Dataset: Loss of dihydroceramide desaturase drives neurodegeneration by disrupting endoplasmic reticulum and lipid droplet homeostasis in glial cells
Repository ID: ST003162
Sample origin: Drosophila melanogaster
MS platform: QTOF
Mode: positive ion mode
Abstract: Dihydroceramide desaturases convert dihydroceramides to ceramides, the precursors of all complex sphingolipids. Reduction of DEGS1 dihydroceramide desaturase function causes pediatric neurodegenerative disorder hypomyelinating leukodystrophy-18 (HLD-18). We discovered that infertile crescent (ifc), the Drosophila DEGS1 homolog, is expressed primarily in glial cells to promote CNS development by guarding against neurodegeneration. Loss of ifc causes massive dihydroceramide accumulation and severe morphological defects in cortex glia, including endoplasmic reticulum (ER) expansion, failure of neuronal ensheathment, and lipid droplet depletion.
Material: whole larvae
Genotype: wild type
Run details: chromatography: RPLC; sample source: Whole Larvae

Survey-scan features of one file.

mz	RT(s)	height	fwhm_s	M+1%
83.060	39	1.4e3	8	-
239.225	39	6.8e3	25	-
131.162	39	1.4e3	25	-
355.242	40	6.3e3	24	-
770.807	41	3.7e3	31	-
57.070	41	1.8e3	13	-
202.925	41	1.5e3	22	-
1144.716	42	1.8e3	27	-
381.241	43	2.6e3	23	-
86.098	43	2.8e3	28	-
97.076	44	3.2e3	27	-
241.222	44	2.4e3	24	-
786.775	44	1.3e3	26	-
370.261	44	2.1e3	22	-
88.087	45	1.4e3	19	-
83.911	45	4.8e3	44	-
114.091	45	2.0e3	27	-
93.037	45	1.8e3	16	-
329.242	46	1.6e3	23	-
1320.680	46	1.4e3	25	-
374.917	47	8.2e3	39	-
572.862	47	6.4e3	38	-
122.096	47	1.9e3	27	-
123.091	47	2.0e3	26	-
276.196	48	1.4e3	25	-
131.962	48	2.0e3	15	-
155.129	49	4.3e3	29	-
111.091	49	2.0e3	18	-
144.982	49	2.4e3	25	-
117.147	50	9.4e3	33	-
135.084	50	2.1e3	27	-
112.087	51	1.4e3	16	-
85.101	52	8.3e3	28	-
60.081	52	7.2e3	31	-
104.135	52	6.1e3	28	-
792.788	52	2.1e3	28	-
127.073	52	4.7e3	26	-
125.107	52	2.5e3	27	-
566.847	52	1.5e3	25	-
453.228	53	3.3e3	24	-
